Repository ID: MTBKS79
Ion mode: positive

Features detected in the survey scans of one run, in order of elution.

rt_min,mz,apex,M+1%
14.40,236.184,4.1e4,-
14.40,482.086,3.2e4,-
14.40,381.035,1.9e4,-
14.43,337.160,5.0e4,-
14.43,365.192,2.0e4,-
14.43,188.019,1.4e4,-
14.43,198.185,1.4e4,-
14.43,613.212,9.6e3,-
14.49,428.186,2.6e4,-
14.49,428.179,1.9e4,-
14.49,489.160,1.8e4,-
14.49,382.029,1.4e4,-
14.55,412.192,4.4e4,-
14.55,499.116,1.9e4,-
14.55,818.913,1.5e4,-
14.55,191.121,1.3e4,-
14.58,385.096,1.2e4,-
14.63,610.295,1.0e4,-
14.66,1495.835,2.2e4,-
14.66,167.089,2.1e4,-
14.69,1266.773,4.9e4,70
14.69,103.555,1.9e4,-
14.69,1101.619,1.6e4,-
14.69,654.238,1.4e4,-
14.69,377.032,1.2e4,-
14.69,223.456,1.1e4,-
14.69,1101.733,1.1e4,-
14.69,223.452,1.0e4,-
14.72,795.221,5.5e4,40
14.72,684.249,5.5e4,-
14.72,795.180,1.3e4,-
14.72,294.264,1.0e4,-
14.72,380.040,9.4e3,-
14.74,236.183,3.2e4,-
14.74,630.116,2.3e4,-
14.74,249.206,1.9e4,-
14.74,189.015,1.0e4,-
14.77,647.168,3.2e4,-
14.77,382.029,1.5e4,-
14.80,659.913,5.2e4,-
14.80,519.170,2.7e4,-
14.80,551.853,1.6e4,-
14.85,465.063,4.6e4,-
14.85,471.089,3.8e4,-
14.85,499.116,3.3e4,-
14.85,482.075,3.3e4,-
14.85,385.102,2.8e4,-
14.85,849.162,2.5e4,-
14.85,385.096,2.5e4,-
14.85,1073.337,1.5e4,-
14.85,560.009,1.5e4,-
14.87,378.039,3.3e4,-
14.87,381.035,2.3e4,-
14.93,429.132,4.7e4,-
14.93,319.140,1.4e4,-
14.96,391.284,9.3e3,-
14.99,380.038,1.2e4,-
15.02,188.016,1.4e4,-
15.07,811.400,1.9e4,-
15.10,382.029,1.6e4,-
15.10,1125.684,1.1e4,-
15.10,324.207,9.4e3,-
15.12,220.118,5.3e4,-
15.12,236.184,4.3e4,-
15.12,188.019,1.6e4,-
15.12,221.100,1.6e4,-
15.12,221.092,1.2e4,-
15.12,221.104,1.0e4,-
15.12,220.115,1.0e4,-
15.12,198.185,9.9e3,-
15.12,189.018,9.7e3,-
15.15,189.015,9.7e3,-
15.17,381.035,2.1e4,-
15.17,224.185,1.2e4,-
15.20,236.184,4.8e4,-
15.20,470.356,2.1e4,-
15.20,746.234,1.8e4,-
15.20,249.206,1.7e4,-
15.23,354.075,4.9e4,-
15.23,354.070,3.8e4,-
15.23,318.154,2.0e4,-
15.23,1139.651,1.4e4,-
15.23,493.117,1.1e4,-
15.26,318.155,4.0e4,-
15.26,266.232,4.0e4,-
15.26,354.083,2.2e4,-
15.26,810.436,1.4e4,-
15.26,294.263,1.3e4,-
15.34,612.289,9.6e3,-
15.34,405.200,8.7e3,-
15.37,610.274,1.7e4,-
15.37,506.186,1.6e4,-
15.40,198.185,1.3e4,-
15.44,503.187,3.1e4,-
15.44,391.284,1.1e4,-
15.47,1147.756,1.9e4,-
15.47,641.270,1.3e4,-
15.47,308.000,1.0e4,-
15.50,540.946,4.3e4,-
15.50,541.281,1.6e4,-
15.54,834.908,9.1e3,-
15.57,381.035,2.2e4,-
15.57,224.184,9.5e3,-
15.57,199.108,8.7e3,-
15.61,469.353,4.6e4,-
15.61,158.081,1.3e4,-
15.61,304.634,1.2e4,-
15.64,249.206,1.5e4,-
15.67,376.042,3.2e4,-
15.67,391.284,1.3e4,-
15.67,607.264,1.1e4,-
15.70,810.373,3.6e4,-
15.73,442.207,3.3e4,-
15.73,485.119,2.4e4,-
15.73,470.357,2.0e4,-
15.78,224.185,1.6e4,-
15.82,382.029,1.8e4,-
15.82,536.197,1.5e4,-
15.82,392.147,1.2e4,-
15.85,198.185,1.3e4,-
15.85,405.196,1.1e4,-
15.88,236.184,5.1e4,-
15.88,1120.727,3.2e4,35
15.88,256.174,1.7e4,-
15.94,256.175,4.5e4,-
15.94,812.419,9.5e3,-
15.97,810.938,1.1e4,-
16.02,1146.752,2.9e4,-
16.02,380.037,1.5e4,-
16.02,427.084,9.7e3,-
16.02,610.296,9.3e3,-
16.11,773.213,2.9e4,-
16.11,188.016,1.6e4,-
16.11,392.144,1.6e4,-
16.11,382.029,1.3e4,-
16.11,392.138,1.3e4,-
16.17,378.039,3.5e4,-
16.17,810.874,3.2e4,13
16.21,294.263,9.7e3,-
16.25,342.176,1.9e4,-
16.29,1119.648,9.1e3,-
16.32,249.206,1.4e4,-
16.35,188.019,1.4e4,-
16.38,236.184,5.7e4,-
16.38,308.000,1.3e4,-
16.41,796.638,3.7e4,134
16.41,700.244,3.2e4,-
16.41,811.918,2.8e4,-
16.41,381.035,2.7e4,-
16.41,224.185,1.4e4,-
16.41,1140.655,9.5e3,-
16.44,294.264,1.3e4,-
16.49,376.042,3.2e4,-
16.49,199.029,8.9e3,-
16.53,448.193,4.0e4,-
16.56,189.018,9.8e3,-
16.59,355.094,1.6e4,-
16.59,407.115,1.1e4,-
16.59,495.114,1.0e4,-
16.62,638.280,1.9e4,-
16.62,188.019,1.4e4,-
16.68,380.039,1.0e4,-
16.68,1008.300,9.3e3,-
16.73,633.202,2.8e4,-
16.73,812.419,8.8e3,-
16.76,324.206,8.8e3,-
16.79,811.400,1.7e4,-
16.79,1118.645,1.3e4,-
16.83,1146.752,2.1e4,-
16.83,199.029,1.1e4,-
16.86,610.274,1.4e4,-
16.86,308.000,1.2e4,-
16.86,641.270,1.1e4,-
16.86,610.296,9.2e3,-
16.89,224.185,1.8e4,-
16.92,1123.677,5.2e4,62
16.92,198.185,1.1e4,-
17.00,327.107,4.8e4,-
17.00,294.264,1.1e4,-
17.03,370.114,3.0e4,-
17.03,354.191,2.5e4,-
17.03,188.016,1.8e4,-
17.03,382.029,1.8e4,-
17.03,281.095,1.6e4,-
17.03,189.018,1.2e4,-
17.06,449.067,4.6e4,-
17.06,188.019,1.5e4,-
17.12,246.119,4.0e4,-
17.12,555.053,2.9e4,-
17.12,326.579,2.8e4,-
17.12,670.155,2.8e4,-
17.12,654.176,1.5e4,-
17.12,308.000,1.5e4,-
17.15,573.201,5.5e4,53
17.15,326.572,2.6e4,-
17.15,326.575,2.1e4,-
17.15,858.205,1.7e4,-
17.15,184.553,1.6e4,-
17.15,184.556,1.5e4,-
17.15,223.453,1.5e4,-
